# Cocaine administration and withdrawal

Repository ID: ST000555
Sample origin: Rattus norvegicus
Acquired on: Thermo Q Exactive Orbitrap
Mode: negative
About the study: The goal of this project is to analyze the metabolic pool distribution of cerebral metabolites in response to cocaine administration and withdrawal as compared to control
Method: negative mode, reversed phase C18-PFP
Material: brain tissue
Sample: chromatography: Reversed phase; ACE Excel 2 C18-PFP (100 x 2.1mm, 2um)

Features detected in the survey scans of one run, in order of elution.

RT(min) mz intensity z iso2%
4.82 981.2 9.7e3 - -
4.82 478.3 6.4e3 - -
4.82 534.1 5.7e3 - -
4.83 405.4 2.3e4 - -
4.83 317.2 1.3e4 - -
4.83 512.0 6.3e3 - -
4.84 327.2 8.2e3 - -
4.84 427.3 6.2e3 - -
4.85 345.5 3.2e4 1 -
4.85 344.5 2.6e4 - -
4.85 343.5 1.8e4 - -
4.85 342.5 1.1e4 - -
4.85 336.2 8.6e3 - -
4.85 341.4 8.1e3 - -
4.85 340.3 7.2e3 - -
4.85 857.2 2.4e4 - -
4.85 452.3 7.5e3 - -
4.86 999.8 4.6e4 - -
4.86 156.2 3.7e4 - -
4.86 335.3 2.2e4 - -
4.86 419.1 9.7e3 - -
4.86 441.3 8.5e3 - -
4.86 453.4 7.0e3 - -
4.86 197.1 5.7e3 - -
4.86 322.3 5.6e3 - -
4.87 277.2 4.9e4 - -
4.87 337.3 1.7e4 1 -
4.87 693.5 1.7e4 1 -
4.87 325.3 1.2e4 - -
4.87 418.5 6.7e3 - -
4.87 228.5 5.9e3 - -
4.88 762.4 9.1e3 - -
4.88 239.1 8.8e3 - -
4.88 914.8 8.1e3 - -
4.88 392.3 6.2e3 - -
4.88 455.4 2.7e4 1 -
4.88 287.2 2.4e4 1 -
4.88 431.3 9.5e3 - -
4.88 481.2 9.1e3 - -
4.88 180.2 7.2e3 - -
4.88 348.3 5.6e3 - -
4.89 397.3 4.0e4 1 -
4.89 416.3 1.4e4 - -
4.89 357.2 1.2e4 - -
4.89 491.4 1.0e4 - -
4.90 229.1 5.1e4 1 -
4.90 931.4 1.9e4 - -
4.90 111.2 8.0e3 - -
4.90 877.3 7.4e3 - -
4.90 379.2 7.3e3 - -
4.90 446.2 6.6e3 - -
4.90 381.2 3.2e4 - -
4.90 236.1 2.8e4 - -
4.90 380.3 2.6e4 - -
4.90 223.1 1.3e4 - -
4.90 195.1 1.2e4 - -
4.90 958.9 1.1e4 - -
4.90 257.2 1.1e4 - -
4.90 353.2 8.4e3 - -
4.90 522.3 7.5e3 - -
4.90 390.8 7.5e3 - -
4.90 723.3 6.1e3 - -
4.90 611.2 6.0e3 - -
4.90 638.6 5.6e3 - -
4.91 187.2 1.7e4 - -
4.91 228.6 1.1e4 - -
4.91 312.3 6.6e3 - -
4.91 871.6 5.9e3 - -
4.92 183.1 1.8e4 - -
4.92 483.2 8.6e3 - -
4.93 311.3 1.8e4 - -
4.93 535.4 1.3e4 - -
4.93 505.3 8.0e3 - -
4.93 390.3 6.2e3 - -
4.93 376.3 2.9e4 1 -
4.93 297.2 2.5e4 1 -
4.93 299.2 8.4e3 - -
4.93 292.3 6.7e3 - -
4.94 250.2 2.7e4 - -
4.95 253.2 1.8e4 1 -
4.95 309.2 1.1e4 - -
4.95 272.8 6.6e3 - -
4.95 372.2 5.6e3 - -
4.96 167.0 1.1e4 - -
4.96 487.2 6.2e3 - -
4.96 371.2 6.1e3 - -
4.96 339.3 2.0e4 - -
4.96 319.3 1.7e4 1 -
4.96 207.1 1.2e4 - -
4.97 399.2 1.2e4 - -
4.97 990.2 1.2e4 - -
4.97 344.1 1.1e4 - -
4.97 358.2 7.3e3 - -
4.97 457.3 6.4e3 - -
4.97 421.2 5.6e3 - -
4.98 449.2 3.2e4 1 30
4.98 474.7 3.0e4 - -
4.98 400.3 1.7e4 - -
4.98 380.1 1.2e4 - -
4.98 369.1 1.1e4 - -
4.98 602.5 1.0e4 - -
4.98 433.3 9.8e3 - -
4.98 382.2 9.6e3 - -
4.98 381.3 9.1e3 - -
4.98 389.2 8.3e3 - -
4.98 385.3 7.8e3 - -
4.98 854.4 6.9e3 - -
4.98 995.9 6.9e3 1 -
4.98 350.3 6.3e3 - -
4.98 203.1 5.6e3 - -
4.99 497.2 5.0e4 1 19
4.99 519.2 2.6e4 1 29
4.99 248.2 2.4e4 - -
4.99 475.4 1.7e4 1 -
4.99 359.2 1.5e4 - -
4.99 536.4 1.4e4 1 -
4.99 277.2 1.1e4 - -
4.99 625.1 8.2e3 1 -
4.99 584.4 6.2e3 - -
4.99 422.3 4.0e4 - -
4.99 195.1 2.8e4 - -
4.99 325.2 1.5e4 - -
4.99 486.3 8.3e3 - -
4.99 601.9 7.3e3 - -
4.99 740.1 7.2e3 - -
4.99 374.3 6.3e3 - -
4.99 432.3 6.2e3 - -
4.99 663.2 6.1e3 - -
5.00 464.4 2.1e4 - -
5.00 343.4 1.9e4 - -
5.00 286.6 9.2e3 - -
5.01 292.1 2.9e4 - -
5.01 513.2 1.7e4 - -
5.01 465.3 1.2e4 - -
5.01 891.7 1.1e4 - -
5.01 557.3 9.9e3 1 -
5.01 236.2 9.2e3 - -
5.01 960.1 9.1e3 - -
5.01 598.0 8.0e3 - -
5.01 596.4 7.7e3 - -
5.01 504.5 7.6e3 - -
5.01 287.2 6.6e3 - -
5.01 478.3 6.5e3 - -
5.01 895.6 5.8e3 - -
5.01 576.2 5.8e3 - -
5.01 601.1 5.8e3 - -
5.01 786.6 5.7e3 1 -
5.02 815.4 4.3e4 1 -
5.02 943.3 2.6e4 1 -
5.02 239.1 2.5e4 - -
5.02 257.2 2.4e4 1 -
5.02 538.9 2.2e4 1 -
5.02 429.3 1.8e4 - -
5.02 115.0 1.7e4 - -
5.02 921.0 1.6e4 - -
5.02 453.2 1.4e4 - -
5.02 859.4 1.4e4 1 -
5.02 839.6 1.3e4 - -
5.02 217.2 1.2e4 - -
5.02 334.3 1.1e4 - -
5.02 926.6 1.0e4 - -
5.02 383.4 9.4e3 - -
5.02 574.4 8.9e3 - -
5.02 968.5 8.7e3 - -
5.02 446.4 8.5e3 - -
5.02 575.2 8.0e3 - -
5.02 505.0 7.9e3 - -
5.02 965.3 7.9e3 - -
5.02 454.3 7.7e3 - -
5.02 619.0 7.6e3 1 -
5.02 527.4 7.0e3 1 -
5.02 473.2 6.2e3 - -
5.02 875.1 6.0e3 - -
5.02 267.2 4.0e4 - -
5.02 447.2 3.7e4 1 -
5.02 211.2 3.1e4 1 -
5.02 748.4 1.5e4 - -
5.02 531.0 1.1e4 - -
5.02 300.1 1.1e4 - -
5.02 629.3 6.8e3 - -
5.02 330.3 5.7e3 - -
5.03 285.0 3.5e4 1 -
5.03 299.0 2.7e4 - -
5.03 449.2 2.7e4 - -
5.03 341.3 2.6e4 1 -
5.03 511.2 8.3e3 - -
5.03 127.1 6.4e3 - -
5.03 806.1 6.1e3 1 -
5.03 298.3 6.0e3 - -
5.03 908.7 5.7e3 - -
5.04 235.2 4.7e4 - -
5.04 227.2 4.0e4 1 -
5.04 194.9 2.3e4 - -
5.04 311.2 1.3e4 - -
5.04 486.9 6.9e3 - -
5.04 151.1 6.6e3 - -
5.05 607.4 2.5e4 1 -
5.05 335.2 1.6e4 - -
5.05 509.4 1.4e4 - -
5.05 533.3 1.1e4 - -
